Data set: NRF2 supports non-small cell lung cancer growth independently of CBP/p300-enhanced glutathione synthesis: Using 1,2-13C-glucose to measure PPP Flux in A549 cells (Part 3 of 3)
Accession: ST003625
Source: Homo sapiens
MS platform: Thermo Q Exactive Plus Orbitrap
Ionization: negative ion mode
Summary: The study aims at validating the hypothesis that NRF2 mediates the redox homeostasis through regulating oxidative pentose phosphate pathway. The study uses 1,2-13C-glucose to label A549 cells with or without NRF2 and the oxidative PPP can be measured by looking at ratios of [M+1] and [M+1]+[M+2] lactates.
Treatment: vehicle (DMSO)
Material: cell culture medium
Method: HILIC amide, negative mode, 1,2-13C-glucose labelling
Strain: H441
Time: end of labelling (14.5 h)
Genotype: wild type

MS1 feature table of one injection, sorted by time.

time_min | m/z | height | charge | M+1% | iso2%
5.78 | 117.927 | 1.0e6 | - | - | -
5.80 | 116.933 | 2.8e5 | - | - | -
5.81 | 65.013 | 1.4e6 | - | - | -
5.81 | 68.013 | 6.0e5 | - | - | -
5.81 | 125.899 | 1.9e5 | - | - | -
5.82 | 134.035 | 1.3e5 | - | - | -
5.82 | 136.051 | 2.4e5 | - | - | -
5.82 | 92.024 | 2.4e5 | - | - | -
5.82 | 122.035 | 2.2e5 | - | - | -
5.82 | 107.024 | 2.1e5 | - | - | -
5.82 | 65.997 | 1.4e5 | - | - | -
5.83 | 155.063 | 9.1e4 | - | - | -
5.83 | 116.933 | 3.2e5 | - | - | -
5.83 | 125.899 | 2.1e5 | - | - | -
5.83 | 282.545 | 1.9e5 | - | - | -
5.84 | 398.124 | 2.8e5 | 1 | 22 | -
5.84 | 425.123 | 1.9e5 | 1 | 27 | -
5.86 | 173.103 | 2.5e5 | - | - | -
5.86 | 154.995 | 8.3e4 | - | - | -
5.87 | 117.927 | 7.4e5 | - | - | -
5.87 | 125.899 | 2.0e5 | - | - | -
5.89 | 68.013 | 8.0e5 | - | - | -
5.89 | 109.039 | 6.1e5 | 1 | 7 | -
5.89 | 98.023 | 6.0e5 | - | - | -
5.89 | 91.029 | 5.5e5 | - | - | -
5.89 | 117.018 | 4.3e5 | - | - | -
5.89 | 95.024 | 2.8e5 | - | - | -
5.89 | 97.039 | 2.8e5 | - | - | -
5.89 | 92.024 | 2.6e5 | - | - | -
5.89 | 107.024 | 2.4e5 | - | - | -
5.89 | 136.050 | 2.4e5 | - | - | -
5.89 | 110.035 | 2.0e5 | - | - | -
5.89 | 122.035 | 2.0e5 | - | - | -
5.89 | 148.051 | 1.9e5 | - | - | -
5.89 | 134.035 | 1.8e5 | - | - | -
5.89 | 113.034 | 1.6e5 | - | - | -
5.89 | 124.050 | 1.5e5 | - | - | -
5.89 | 107.035 | 1.4e5 | - | - | -
5.89 | 130.040 | 1.4e5 | - | - | -
5.89 | 163.062 | 1.4e5 | - | - | -
5.89 | 120.056 | 1.3e5 | - | - | -
5.89 | 139.050 | 1.3e5 | - | - | -
5.89 | 138.042 | 1.1e5 | - | - | -
5.89 | 105.045 | 1.1e5 | - | - | -
5.89 | 150.066 | 1.0e5 | - | - | -
5.89 | 118.040 | 1.0e5 | - | - | -
5.89 | 127.050 | 9.6e4 | - | - | -
5.89 | 140.045 | 9.3e4 | - | - | -
5.89 | 121.040 | 9.1e4 | - | - | -
5.89 | 115.050 | 9.1e4 | - | - | -
5.90 | 62.003 | 1.2e5 | - | - | -
5.90 | 155.063 | 8.9e4 | - | - | -
5.92 | 121.039 | 9.2e4 | - | - | -
5.92 | 147.011 | 4.5e5 | - | - | -
5.93 | 145.049 | 1.7e5 | - | - | -
5.94 | 212.979 | 1.3e6 | - | - | -
5.94 | 208.934 | 9.3e5 | - | - | -
5.94 | 142.019 | 4.3e5 | - | - | -
5.94 | 134.894 | 3.2e5 | - | - | -
5.94 | 125.899 | 2.9e5 | - | - | -
5.94 | 250.981 | 2.3e5 | - | - | -
5.94 | 116.971 | 1.9e5 | - | - | -
5.94 | 173.003 | 1.9e5 | - | - | -
5.94 | 303.013 | 1.6e5 | - | - | -
5.94 | 130.956 | 1.5e5 | - | - | -
5.94 | 88.987 | 1.4e5 | - | - | -
5.94 | 131.034 | 1.1e5 | - | - | -
5.94 | 141.010 | 8.6e4 | - | - | -
5.94 | 140.962 | 8.2e4 | - | - | -
5.95 | 116.933 | 2.6e5 | - | - | -
5.95 | 186.076 | 1.4e5 | - | - | -
5.95 | 469.161 | 8.6e4 | - | - | -
5.96 | 117.927 | 6.7e5 | - | - | -
5.96 | 121.029 | 2.8e5 | - | - | -
5.96 | 60.001 | 1.4e5 | - | - | -
5.97 | 116.933 | 2.7e5 | - | - | -
5.98 | 117.927 | 7.4e5 | - | - | -
5.98 | 60.018 | 8.9e4 | - | - | -
5.98 | 125.899 | 1.9e5 | - | - | -
5.98 | 155.063 | 8.0e4 | - | - | -
5.99 | 106.040 | 1.0e6 | - | - | -
6.00 | 60.031 | 1.4e5 | - | - | -
6.01 | 60.017 | 9.3e4 | - | - | -
6.02 | 116.933 | 2.9e5 | - | - | -
6.02 | 154.938 | 8.7e4 | - | - | -
6.03 | 135.944 | 1.2e6 | - | - | -
6.04 | 116.933 | 3.1e5 | - | - | -
6.04 | 155.064 | 8.9e4 | - | - | -
6.05 | 125.899 | 1.5e5 | - | - | -
6.06 | 135.944 | 1.5e6 | - | - | -
6.06 | 136.050 | 2.1e5 | - | - | -
6.06 | 106.040 | 1.1e6 | - | - | -
6.06 | 108.019 | 1.0e5 | - | - | -
6.06 | 61.972 | 1.4e5 | - | - | -
6.07 | 117.927 | 1.4e6 | - | - | -
6.08 | 155.063 | 8.3e4 | - | - | -
6.08 | 60.019 | 2.0e5 | - | - | -
6.08 | 282.545 | 1.7e5 | - | - | -
6.08 | 116.968 | 1.1e5 | - | - | -
6.08 | 511.425 | 8.0e4 | - | - | -
